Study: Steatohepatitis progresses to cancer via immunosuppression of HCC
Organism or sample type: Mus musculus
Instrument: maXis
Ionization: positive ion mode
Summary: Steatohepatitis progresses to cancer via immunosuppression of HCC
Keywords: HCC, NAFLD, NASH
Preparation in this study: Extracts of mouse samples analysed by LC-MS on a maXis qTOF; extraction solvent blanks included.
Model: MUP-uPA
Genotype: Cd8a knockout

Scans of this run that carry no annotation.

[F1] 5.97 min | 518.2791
#Peak m/z	Height (%)
498.4867	18
498.2732	18
497.3208	14
496.2587	21
495.2649	100
478.2554	21
473.2841	14
468.2937	14
468.2690	14
467.2675	78
450.2682	30
449.2578	93
432.2544	24
431.2479	75
414.2442	27
413.2336	87
395.2261	18
339.2146	13

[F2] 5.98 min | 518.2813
#Peak m/z	Height (%)
513.2722	13
507.4880	18
503.3307	16
496.2664	25
495.2677	100
493.1785	15
467.2744	38
466.2592	13
450.2607	19
449.2593	71
432.2518	25
431.2427	60
429.2267	12
414.2401	12
413.2500	18
395.2334	18
377.2464	11
298.6842	12

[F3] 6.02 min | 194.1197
#Peak m/z	Height (%)
194.1198	100
177.1475	10
176.9773	8
151.9493	7
135.0452	31
120.0842	10
107.9592	10
97.9676	7
97.0440	14
96.0785	8

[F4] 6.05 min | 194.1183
#Peak m/z	Height (%)
194.1198	100
192.1302	11
136.0486	20
135.0434	29
134.9759	6
101.0963	9

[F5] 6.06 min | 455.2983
#Peak m/z	Height (%)
455.2973	100
453.2812	10
453.1921	53
453.1331	7
431.1491	4
405.2850	5
373.2680	6
339.2571	5
327.2655	4
321.2045	8
320.0947	5
311.2257	5
257.0934	6
241.1819	4
229.1899	6
201.0964	5
175.0415	5
143.0881	5

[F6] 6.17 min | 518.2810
#Peak m/z	Height (%)
518.2830	8
516.3030	7
513.2810	9
498.2640	7
497.2662	7
496.2606	19
495.2638	100
477.2580	6
468.2700	6
467.2645	60
450.2586	15
449.2561	45
432.2481	14
431.2451	25
414.2409	15
413.2409	36
395.2227	18
389.2749	6

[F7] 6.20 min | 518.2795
#Peak m/z	Height (%)
515.3992	15
503.3473	16
498.4947	14
496.2614	29
495.2657	93
495.2112	14
468.2637	33
467.2675	73
450.2600	23
449.2531	100
432.2542	30
431.2489	89
415.2395	14
414.2370	21
414.1837	12
413.2368	94
395.2233	38
358.2863	13

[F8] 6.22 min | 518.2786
#Peak m/z	Height (%)
516.3499	8
516.3033	9
515.3627	8
496.2611	25
495.2692	100
477.2465	10
468.2724	8
467.2745	34
467.2279	10
465.2528	12
450.2641	9
449.2585	56
431.2483	41
431.2104	10
414.2423	24
413.2377	42
413.2012	9
395.2225	21

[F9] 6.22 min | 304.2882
#Peak m/z	Height (%)
304.2867	100
302.7666	10
297.1363	9
294.1243	12
278.2850	9
273.2371	14
260.0392	9
253.1391	12
252.1406	8
244.0321	12
242.2454	10
204.0901	10
204.0307	8
175.1103	8
165.0881	9
150.0172	14
99.0780	9
90.0524	8

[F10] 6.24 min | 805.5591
#Peak m/z	Height (%)
803.5370	7
431.2798	5
416.2885	7
415.2805	23
414.2709	30
413.2669	100
413.2082	5

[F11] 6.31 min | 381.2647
#Peak m/z	Height (%)
379.2830	83
379.2588	100
374.9942	51
361.2377	51
339.2172	75
316.2067	57
315.1086	58
287.9987	89
274.1710	58
268.2658	51
253.2633	57
243.8998	62
219.1793	89
213.1656	81
158.1020	66
133.1059	64
102.0879	53
91.0527	53

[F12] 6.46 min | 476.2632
#Peak m/z	Height (%)
476.2621	20
474.2432	21
473.3165	16
462.3308	12
457.3466	14
449.2577	9
447.2410	11
442.3539	9
415.2160	73
308.6750	13
281.1360	9
273.1095	9
243.1905	9
160.0905	11
135.0827	19
119.0865	100
117.0675	13
84.0434	9

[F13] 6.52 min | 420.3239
#Peak m/z	Height (%)
402.3076	27
401.3051	67
384.3009	30
383.2976	100
356.2705	10
355.2641	22
337.2541	30
213.1654	17
161.1339	13
159.1184	22
149.1344	11
147.1185	13
145.1030	9
135.1196	13
133.1019	12
129.0881	9
121.1012	16
107.0872	10

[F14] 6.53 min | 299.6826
#Peak m/z	Height (%)
286.1736	8
277.1678	15
274.1630	8
268.1641	32
266.1641	6
265.1571	71
259.1569	8
257.1515	9
256.1527	100
247.1479	28
245.1265	5
238.1439	6
229.1387	5
211.1503	6
187.1068	8
173.1341	5
164.0836	5
159.1207	5

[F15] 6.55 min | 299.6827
#Peak m/z	Height (%)
277.1721	10
268.1588	28
268.1361	13
265.1578	64
256.8825	9
256.1512	100
249.1528	9
247.1472	87
238.1424	63
229.1359	39
224.1255	11
220.1319	28
215.1195	24
185.1333	10
159.1217	9
147.1187	13
135.1165	12
81.0703	18

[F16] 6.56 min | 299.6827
#Peak m/z	Height (%)
277.1734	34
274.1664	28
274.1235	18
268.1606	32
265.1589	85
257.1600	32
256.1524	96
248.1498	26
247.1477	100
245.1530	24
238.1415	75
229.1407	55
224.1270	27
220.1327	49
215.1220	30
197.1125	21
196.1141	17
173.1350	19

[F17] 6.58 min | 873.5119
#Peak m/z	Height (%)
438.1956	28
437.1953	100
419.3142	8
402.3104	13
401.3072	40
383.2981	16
337.2537	4

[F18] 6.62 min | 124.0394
#Peak m/z	Height (%)
124.0401	100
106.0273	2

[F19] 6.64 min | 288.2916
#Peak m/z	Height (%)
288.2945	100
286.3235	9
282.1662	13
270.2890	29
270.2490	14
267.1579	15
261.1541	10
254.0553	12
241.1587	11
237.1205	10
227.2545	11
213.0818	9
203.0285	11
187.1482	15
152.0809	9
134.0555	9
95.0874	9
79.0527	13

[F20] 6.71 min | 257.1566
#Peak m/z	Height (%)
246.1501	100
243.1421	22
239.1490	10
239.0912	13
237.1461	31
235.1447	10
234.1399	95
225.1351	89
216.1333	25
207.1254	9
197.1041	15
185.0510	9
184.0986	12
177.0889	10
157.0184	9
149.1321	10
95.0845	13
81.0691	14

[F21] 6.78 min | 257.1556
#Peak m/z	Height (%)
255.1550	18
246.1508	100
243.1426	20
237.1458	24
234.1394	64
233.1312	10
225.1341	99
216.1328	10
190.0952	9
188.1035	10
184.0960	19
179.0414	10
170.0791	11
137.0551	9
135.1168	14
95.0839	10
93.0715	13
81.0712	18

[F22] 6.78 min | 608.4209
#Peak m/z	Height (%)
608.4206	100
599.9181	4
599.4137	8
467.2687	12
453.2527	4
450.2656	11
449.2579	38
432.2511	10
431.2474	35
414.2367	6
413.2363	32
395.2297	16
394.2686	4
358.2857	21
357.2819	79
221.1547	4
215.1835	5
161.1325	6

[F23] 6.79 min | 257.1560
#Peak m/z	Height (%)
255.1523	12
246.1492	67
243.1438	17
237.1436	39
235.1434	12
234.1404	100
229.0780	16
227.1312	12
225.1367	94
216.1306	44
198.1072	17
143.0536	13
136.0473	12
107.0842	12
95.0836	18
93.0683	17
83.0833	13
81.0686	16

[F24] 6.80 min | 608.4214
#Peak m/z	Height (%)
608.4205	98
599.9265	10
599.4077	8
468.2694	10
467.2732	19
450.2602	17
449.2609	66
432.2509	12
431.2467	34
414.2461	11
413.2373	32
395.2293	17
358.2839	26
357.2795	100
247.1757	8
221.1562	9
215.1802	6
207.1371	7

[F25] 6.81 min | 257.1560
#Peak m/z	Height (%)
257.1593	8
255.1562	16
255.0890	9
246.1499	82
243.1443	15
237.1455	23
235.1479	8
234.1420	100
225.1328	73
216.1301	16
207.1276	9
187.0921	6
184.0949	11
177.0891	8
171.0845	6
161.1351	6
93.0687	7
81.0701	7

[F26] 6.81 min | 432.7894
#Peak m/z	Height (%)
431.2462	73
422.2803	9
421.7845	28
421.2814	92
415.2239	11
414.2442	21
413.2858	13
413.2375	49
412.7771	40
412.2757	98
411.9963	8
403.7693	12
403.2721	32
396.2288	14
395.2260	27
358.2847	35
357.2796	100
215.1827	11

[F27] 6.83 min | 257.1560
#Peak m/z	Height (%)
255.1567	21
246.1507	92
246.0549	5
243.1462	17
239.1460	5
239.0971	5
237.1437	61
235.1443	8
235.1030	6
234.1411	100
233.1364	9
225.1339	74
216.1280	23
198.1087	6
167.0416	5
135.1215	6
107.0873	8
93.0715	7

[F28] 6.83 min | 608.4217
#Peak m/z	Height (%)
608.4208	100
599.9225	8
599.4144	11
467.2692	18
450.2588	12
449.2596	43
447.2465	7
432.2519	8
431.2498	41
414.2406	9
413.2382	31
396.2313	9
395.2278	14
358.2844	20
357.2795	94
275.2030	6
247.1720	7
215.1830	6

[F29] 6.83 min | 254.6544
#Peak m/z	Height (%)
243.1438	28
234.1385	66
233.1300	12
225.1349	100
221.0886	12
216.1279	32
209.1154	10
207.1219	27
197.1034	10
186.1818	9
184.0877	8
178.0991	8
175.1521	9
161.1357	12
160.0794	15
130.0509	8
106.0524	8
95.0774	8

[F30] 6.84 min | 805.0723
#Peak m/z	Height (%)
609.4222	6
608.9233	16
608.4197	20
449.2632	6
433.2926	16
416.2879	20
415.2837	100
413.2691	6
410.3288	5
358.2837	9
357.2806	41
329.2486	4

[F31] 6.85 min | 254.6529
#Peak m/z	Height (%)
253.1323	15
245.8655	12
243.1415	48
237.1468	36
234.1398	94
233.2019	11
225.1345	100
225.1005	16
197.1070	18
190.1010	11
188.1005	19
185.0431	14
181.0935	12
178.0990	20
177.0844	22
161.0728	11
149.0687	11
121.1006	21

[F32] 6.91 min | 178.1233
#Peak m/z	Height (%)
178.1261	100
167.0275	18
166.0485	7
151.9797	10
149.0125	9
148.0388	13
119.0521	17

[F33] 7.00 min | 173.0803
#Peak m/z	Height (%)
173.0810	100
150.0185	28
132.0029	11
130.0621	16
116.0674	12
109.9680	11
92.8976	5
84.0752	15

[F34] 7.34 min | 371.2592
#Peak m/z	Height (%)
371.2630	100
368.9547	7
362.7087	8
360.6871	8
358.6837	7
353.2308	6
340.1345	6
337.2745	6
326.1089	7
295.9714	7
236.1730	7
235.1732	10
223.0977	6
173.1377	11
159.1144	7
149.1293	6
134.1072	6
105.0678	7

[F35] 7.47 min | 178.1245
#Peak m/z	Height (%)
178.1264	100
167.0257	8
160.0778	9
149.0122	32
137.9663	11
131.0031	20
120.0527	9
119.0518	41
91.0580	8

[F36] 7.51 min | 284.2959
#Peak m/z	Height (%)
284.2988	100
275.2642	8
271.1587	7
267.2864	7
265.2461	8
265.1847	8
263.0087	18
261.1218	11
245.0165	7
237.1472	7
228.9785	7
228.1460	10
216.1477	9
212.0052	8
192.8457	9
162.8557	12
135.1168	8
111.1199	12

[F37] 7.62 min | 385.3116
#Peak m/z	Height (%)
385.3164	100
383.3316	30
352.3364	18
339.2787	22
300.1655	15
294.1889	13
244.1520	16
240.2656	14
235.1701	17
224.0918	15
215.1866	30
175.1492	24
163.1583	19
161.1349	23
149.0141	16
119.0837	16
109.1005	16
97.0604	13

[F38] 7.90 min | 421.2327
#Peak m/z	Height (%)
421.2373	100
419.3141	33
419.1904	14
401.3091	14
399.2991	7
385.3104	10
360.1126	7
343.1838	9
336.0569	8
319.1949	10
313.2184	10
312.2510	7
293.1893	7
290.1022	8
221.0563	10
203.0468	10
183.1156	7
146.9826	8

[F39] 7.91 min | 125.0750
#Peak m/z	Height (%)
115.0293	17
84.9595	100
84.0422	24
80.0461	29
78.0322	43

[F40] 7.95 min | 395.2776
#Peak m/z	Height (%)
395.2757	100
393.2954	15
380.3181	13
377.3126	16
355.2130	13
345.2362	12
340.2269	14
332.2275	17
329.2076	12
299.1743	17
279.2091	11
264.2719	12
233.2313	12
210.1173	15
200.0603	17
150.0232	15
149.1303	12
85.0280	12

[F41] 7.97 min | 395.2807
#Peak m/z	Height (%)
395.2804	100
393.2876	7
386.7647	13
381.3111	7
362.2742	7
359.2375	7
347.7624	9
339.2148	11
295.2123	8
280.9913	7
277.1699	7
218.2014	7
179.0248	8
163.1429	7
122.0265	11
119.0846	10
109.0762	8
95.0886	7

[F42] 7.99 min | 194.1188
#Peak m/z	Height (%)
194.1216	100
178.9967	7
177.1522	4
170.9774	4
169.9747	4
167.0739	6
147.0055	8
135.0440	18
125.0621	5

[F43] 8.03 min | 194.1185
#Peak m/z	Height (%)
194.1210	100
177.1216	9
174.8426	6
169.9621	7
153.0690	10
135.0456	26
118.9588	7
117.0671	10

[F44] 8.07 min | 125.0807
#Peak m/z	Height (%)
125.0839	100
116.9726	35
88.0238	35
84.9602	67
80.0489	43

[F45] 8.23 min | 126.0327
#Peak m/z	Height (%)
116.9710	14
111.9948	18
103.0764	5
84.9586	100

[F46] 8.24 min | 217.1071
#Peak m/z	Height (%)
217.1075	100
202.1489	17
198.1909	9
195.8803	16
195.0239	8
176.9979	5
170.1124	12
131.0070	13
116.9627	8
116.0036	8

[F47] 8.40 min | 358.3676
#Peak m/z	Height (%)
358.3696	100
341.0521	6
339.2839	11
338.2743	5
337.2318	5
323.2535	8
317.2311	6
291.0279	5
269.0288	6
265.2540	7
247.2144	6
195.1416	5
187.0067	6
149.0120	6
147.9301	6
131.0858	5
109.1088	6
99.0796	8

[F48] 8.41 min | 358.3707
#Peak m/z	Height (%)
358.3684	100
340.3668	7
339.2827	8
339.2297	8
321.1885	7
304.1723	9
293.2276	6
269.0164	8
265.2658	12
248.0222	7
241.9895	7
184.0725	5
163.0771	6
149.0090	8
135.1168	8
121.0988	5
97.0663	5
95.0854	9

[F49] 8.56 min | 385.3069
#Peak m/z	Height (%)
385.3031	100
383.3250	11
345.2403	21
337.0137	12
329.6945	11
275.2377	13
275.2021	12
227.1796	11
220.1799	10
209.1539	12
169.1039	11
147.1175	15
141.9840	12
133.0987	21
129.0907	20
109.1015	17
109.0645	10
107.0839	10

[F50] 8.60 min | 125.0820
#Peak m/z	Height (%)
125.0833	100
115.0300	14
102.9714	12
84.9583	41
79.0355	18

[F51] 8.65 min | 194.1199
#Peak m/z	Height (%)
194.1185	100
188.9796	10
178.1107	9
153.0334	5
136.0448	7
135.0480	52
126.0970	8
89.0643	9

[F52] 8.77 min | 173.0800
#Peak m/z	Height (%)
173.0808	100
157.0729	15
135.1992	22

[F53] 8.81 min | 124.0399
#Peak m/z	Height (%)
124.0398	100
78.0297	5

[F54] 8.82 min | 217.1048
#Peak m/z	Height (%)
217.1050	100
215.0860	8
197.1199	11
193.9243	5
160.0117	9
133.0799	11

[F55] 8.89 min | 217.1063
#Peak m/z	Height (%)
217.1053	100
215.1237	11
207.1213	16
202.1337	5
196.0096	18
192.9595	10
177.0116	8
161.1371	11
149.0723	16
81.0684	15

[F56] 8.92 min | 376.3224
#Peak m/z	Height (%)
376.3184	100
366.7473	8
353.6873	11
343.2495	8
338.2105	11
333.1968	6
331.2253	9
295.2262	7
281.1404	7
276.1873	7
266.8511	7
255.1133	6
247.1738	6
187.0355	7
146.1020	9
140.9979	8
133.0993	8
128.1157	7

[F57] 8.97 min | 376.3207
#Peak m/z	Height (%)
376.3212	100
374.3130	5
355.2769	4
335.8973	4
329.1976	4
326.2402	3
319.2705	5
312.3362	4
247.0899	3
214.1432	3
210.1274	4
209.1230	3
205.2003	4
195.1469	5
177.1688	4
177.1159	5
135.1143	5
131.0044	3

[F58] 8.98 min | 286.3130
#Peak m/z	Height (%)
286.3123	100
284.3280	6
239.2438	10
234.1250	9
234.0632	7
231.0534	9
220.9323	6
218.1041	10
211.1469	7
201.0032	8
193.9920	9
167.0239	5
160.0575	13
143.0919	8
109.0662	12

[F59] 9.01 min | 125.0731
#Peak m/z	Height (%)
125.0722	100
117.9748	14
115.9638	8
115.0295	16
102.9701	8
84.9599	7

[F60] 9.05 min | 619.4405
#Peak m/z	Height (%)
619.4401	100
617.4808	11
617.4327	7
616.3459	8
601.4299	7
550.3492	9
474.0420	8
453.2607	6
305.2149	8
281.1458	7
279.2333	11
261.1538	6
247.1104	6
229.1131	6
192.0741	6
167.0986	6
125.0602	7
86.0983	8

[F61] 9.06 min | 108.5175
#Peak m/z	Height (%)
98.5117	100
96.0116	10
87.0037	10

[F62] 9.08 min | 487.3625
#Peak m/z	Height (%)
487.3613	100
485.3282	38
484.4090	10
452.4784	6
438.3016	7
403.4947	9
365.1350	7
362.1269	6
357.9796	8
313.2697	13
292.2132	7
247.0488	7
242.1178	10
228.9774	6
217.0443	9
198.0819	7
197.0834	30
189.0465	6

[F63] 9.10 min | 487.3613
#Peak m/z	Height (%)
487.3584	100
485.3283	12
471.2627	5
469.3530	5
467.7794	4
458.8158	8
452.1794	5
403.2108	4
397.2355	4
391.3004	4
390.8624	5
390.2791	5
284.0680	4
263.1607	5
232.0371	5
211.0611	5
197.0815	10
99.0808	5

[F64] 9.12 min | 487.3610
#Peak m/z	Height (%)
487.3607	100
485.3188	33
458.3002	7
437.3492	10
426.3257	5
410.2889	8
346.2495	6
338.2130	6
321.7135	7
318.2260	6
237.1104	5
227.1479	5
225.1571	9
197.0858	7
178.1115	6
167.0371	8
165.0262	7
121.1010	19

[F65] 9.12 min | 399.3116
#Peak m/z	Height (%)
399.3077	100
366.1250	8
364.7531	7
358.1861	8
339.2238	7
309.2853	6
276.1677	6
265.2024	6
260.0254	5
201.1684	6
197.1355	8
191.0250	5
183.1439	5
172.9914	5
151.0063	5
135.0027	7
98.9852	7
86.0951	5

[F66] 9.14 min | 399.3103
#Peak m/z	Height (%)
399.3115	100
397.3163	8
380.2606	6
357.7381	6
351.2018	6
341.1819	9
311.3008	8
239.2431	6
222.2250	8
191.1875	6
185.9840	6
179.0412	5
167.9396	8
159.1016	10
134.1184	7
132.0111	5
109.1040	8
81.0695	17

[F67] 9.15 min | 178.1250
#Peak m/z	Height (%)
178.1243	100
167.9937	6
166.9976	2
137.0717	3
131.0007	11
130.0855	3
119.0514	9
74.9271	6

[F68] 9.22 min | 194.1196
#Peak m/z	Height (%)
194.1202	100
192.1187	7
149.0154	4
135.0478	21
134.9792	8
132.0717	8
131.0038	8

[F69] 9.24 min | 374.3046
#Peak m/z	Height (%)
374.3080	100
372.2777	3
357.2637	7
337.1532	3
335.1157	3
283.2653	4
273.1829	3
269.2235	4
225.1493	3
177.1074	3
175.1510	5
169.0858	4
164.9874	3
147.1183	4
135.1149	4
131.0059	4
130.0625	4
83.0495	5

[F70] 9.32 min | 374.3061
#Peak m/z	Height (%)
374.3018	100
360.1664	6
353.7275	8
342.1039	8
341.7077	5
317.2504	5
315.2470	7
252.0533	11
249.1835	4
224.1787	5
217.1949	10
207.1357	5
191.1212	5
184.1366	7
151.1494	4
140.0140	7
139.0407	5
81.0697	5

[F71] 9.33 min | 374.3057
#Peak m/z	Height (%)
374.3024	100
372.2906	8
372.2624	10
357.2973	8
354.2043	7
353.1392	9
341.2032	18
332.6695	8
314.9604	9
302.1434	8
289.1149	8
246.9560	7
237.2119	8
203.1838	8
161.1344	11
112.0783	8
97.1008	8
93.0664	7

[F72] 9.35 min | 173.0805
#Peak m/z	Height (%)
173.0784	100
150.0148	10
131.0057	8
130.0643	32
129.1045	12

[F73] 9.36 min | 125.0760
#Peak m/z	Height (%)
125.0794	100
84.0436	32
80.0468	44

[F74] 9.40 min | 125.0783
#Peak m/z	Height (%)
116.9690	83
115.9606	80
100.9890	77
97.9891	63
84.9504	100
